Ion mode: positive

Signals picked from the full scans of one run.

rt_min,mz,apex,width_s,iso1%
5.61,112.012,2.7e1,7,-
5.62,128.950,5.5e1,32,-
5.64,128.948,4.2e1,5,-
5.64,115.965,2.2e1,5,-
5.66,113.963,5.7e1,26,-
5.67,110.016,1.9e1,9,-
5.67,859.190,1.7e1,3,-
5.69,741.196,3.4e1,4,-
5.69,405.117,3.3e1,5,-
5.69,158.000,1.9e1,11,-
5.70,740.170,1.5e1,5,-
5.71,431.187,2.6e1,4,-
5.72,774.247,2.4e1,4,-
5.72,711.190,4.6e1,3,-
5.73,229.140,1.3e1,4,-
5.73,100.508,1.3e1,17,-
5.74,771.213,7.7e1,5,39
5.77,110.019,1.7e1,4,-
5.78,213.147,3.7e1,3,-
5.78,141.957,3.8e1,4,-
5.79,580.127,4.8e1,4,34
5.81,112.014,2.4e1,25,-
5.82,114.967,1.4e1,4,-
5.83,754.260,2.8e1,3,-
5.83,113.963,6.2e1,42,-
5.83,759.213,4.4e1,5,-
5.84,219.103,4.0e1,3,-
5.87,154.994,1.2e1,6,-
5.89,139.037,6.3e1,5,-
5.89,329.977,5.2e1,4,-
5.90,121.028,3.1e1,4,-
5.90,233.986,2.9e1,3,-
5.90,278.991,1.8e1,5,-
5.92,111.980,2.1e1,9,-
5.92,771.201,1.4e1,5,-
5.94,527.147,2.4e1,4,-
5.96,111.984,2.5e1,7,-
5.96,110.016,1.9e1,11,-
5.96,159.966,1.1e1,6,-
5.98,1461.344,3.1e1,4,-
5.99,211.132,5.6e1,3,-
5.99,128.950,5.5e1,28,-
6.01,186.954,4.2e1,4,-
6.02,422.216,1.5e1,2,-
6.02,285.159,1.3e1,4,-
6.03,469.105,4.5e1,3,-
6.05,353.083,2.8e1,7,-
6.05,171.990,1.3e1,4,-
6.06,775.202,4.2e1,6,-
6.06,115.962,1.3e1,3,-
6.09,141.958,4.7e1,35,-
6.09,527.148,2.7e1,5,-
6.10,671.191,4.9e1,4,-
6.10,527.163,2.7e1,6,-
6.11,629.125,6.9e1,4,-
6.11,139.985,1.6e1,5,-
6.12,393.086,2.1e1,4,-
6.12,115.966,1.7e1,9,-
6.14,169.979,1.3e1,5,-
6.15,145.924,1.4e1,9,-
6.16,111.982,2.2e1,9,-
6.16,211.127,1.3e1,3,-
6.19,110.014,1.8e1,8,-
6.21,823.331,4.4e1,4,-
6.21,659.185,3.4e1,4,-
6.21,112.018,2.2e1,4,-
6.21,184.981,1.3e1,4,-
6.22,111.986,2.0e1,8,-
6.22,761.220,1.4e1,4,-
6.22,801.221,3.0e1,4,-
6.22,478.147,2.1e1,2,-
6.22,479.134,1.6e1,4,-
6.22,169.975,1.4e1,5,-
6.23,342.308,4.0e1,4,-
6.23,115.074,2.2e1,5,-
6.25,316.161,3.3e1,4,-
6.26,796.246,1.8e1,3,-
6.27,115.962,2.0e1,6,-
6.27,711.181,1.4e1,4,-
6.27,691.184,1.3e1,3,-
6.29,471.212,1.1e1,2,-
6.30,399.196,5.0e1,5,37
6.30,509.139,2.6e1,5,-
6.31,430.124,5.7e1,5,45
6.31,241.885,1.7e1,4,-
6.32,179.144,3.8e1,5,-
6.32,110.018,1.7e1,10,-
6.34,112.011,2.1e1,6,-
6.34,171.989,1.2e1,7,-
6.35,442.265,3.8e1,3,-
6.35,669.177,2.5e1,6,-
6.35,139.986,1.6e1,8,-
6.36,478.140,4.1e1,4,-
6.36,442.256,3.6e1,6,-
6.37,143.958,1.3e1,2,-
6.39,778.225,7.5e1,3,50
6.39,817.184,4.3e1,4,42
6.39,825.289,3.4e1,5,-
6.39,804.204,2.2e1,3,-
6.39,159.962,1.3e1,6,-
6.40,879.153,2.1e1,4,-
6.40,812.258,1.2e1,4,-
6.41,810.269,6.8e1,4,-
6.41,471.208,1.6e1,4,-
6.44,111.983,2.5e1,10,-
6.44,114.969,1.4e1,8,-
6.45,419.092,5.7e1,5,-
6.45,186.957,3.9e1,5,-
6.47,729.186,2.9e1,4,-
6.48,141.954,4.6e1,3,-
6.48,182.975,1.3e1,10,-
6.48,143.964,1.2e1,5,-
6.53,171.993,1.6e1,6,-
6.53,143.956,1.3e1,5,-
6.55,145.928,1.3e1,7,-
6.56,169.978,1.6e1,4,-
6.56,115.966,1.4e1,3,-
6.60,186.955,5.2e1,13,-
6.60,159.965,1.7e1,3,-
6.60,158.000,2.0e1,6,-
6.60,112.957,1.8e1,4,-
6.62,141.958,4.2e1,14,-
6.62,156.966,1.6e1,8,-
6.63,111.981,2.3e1,3,-
6.64,139.987,1.5e1,5,-
6.66,110.017,2.3e1,25,-
6.66,130.965,7.5e1,89,-
6.70,111.982,2.6e1,12,-
6.73,186.957,4.6e1,8,-
6.74,159.110,1.1e1,4,-
6.76,115.962,1.6e1,11,-
6.77,145.928,1.5e1,4,-
6.80,114.968,1.4e1,4,-
6.82,158.003,1.7e1,5,-
6.84,130.968,5.1e1,4,-
6.85,285.170,2.4e1,7,-
6.89,100.505,1.6e1,8,-
6.90,186.954,5.1e1,11,-
6.90,156.966,1.3e1,8,-
6.92,143.961,1.5e1,10,-
6.93,128.951,6.5e1,45,-
6.93,111.985,2.4e1,5,-
7.01,112.955,1.8e1,10,-
7.02,111.519,1.8e1,2,-
7.03,145.927,1.5e1,6,-
7.04,100.508,1.7e1,9,-
7.06,110.017,2.5e1,13,-
7.06,143.957,1.2e1,13,-
7.08,241.879,1.7e1,5,-
7.08,645.282,1.6e1,3,62
7.08,330.075,1.2e1,3,-
7.09,113.963,6.2e1,50,-
7.09,112.014,3.1e1,59,-
7.09,130.966,5.9e1,57,-
7.09,128.948,5.8e1,3,-
7.09,141.960,4.8e1,9,-
7.10,111.981,2.1e1,11,-
7.10,475.336,1.4e1,7,-
7.12,257.188,2.8e1,3,-
7.13,713.370,3.6e1,5,-
7.13,307.087,3.4e1,9,-
7.14,266.055,5.9e1,7,-
7.14,385.148,5.2e1,5,-
7.14,149.130,4.5e1,8,-
7.14,679.439,4.2e1,4,-
7.14,177.127,2.4e1,4,-
7.14,213.150,2.1e1,3,-
7.15,311.224,2.5e1,5,-
7.16,266.060,4.4e1,4,-
7.16,141.961,3.9e1,5,-
7.17,163.038,1.9e1,6,-
7.18,182.978,1.5e1,5,-
7.18,171.994,1.2e1,3,-
7.20,159.117,1.9e1,3,-
7.20,115.962,1.4e1,8,-
7.22,139.986,1.4e1,3,-
7.23,158.005,2.0e1,6,-
7.23,171.988,1.2e1,5,-
7.23,137.131,1.1e1,6,-
7.25,425.177,4.5e1,7,-
7.25,139.982,1.2e1,5,-
7.26,110.018,1.9e1,10,-
7.26,114.971,1.3e1,14,-
7.26,528.146,2.3e1,6,-
7.26,169.979,1.7e1,10,-
7.26,100.509,1.5e1,4,-
7.31,186.958,4.1e1,4,-
7.31,100.505,1.7e1,6,-
7.32,143.956,1.5e1,4,-
7.35,113.964,6.1e1,13,-
7.36,111.985,2.6e1,11,-
7.39,110.016,2.3e1,15,-
7.42,432.110,1.4e1,4,-
7.43,112.015,4.0e1,21,-
7.46,141.959,4.3e1,13,-
7.47,145.933,1.7e1,5,-
7.47,182.984,1.1e1,4,-
7.48,147.115,4.2e1,10,-
7.48,231.048,1.1e1,4,-
7.48,165.127,7.0e1,9,-
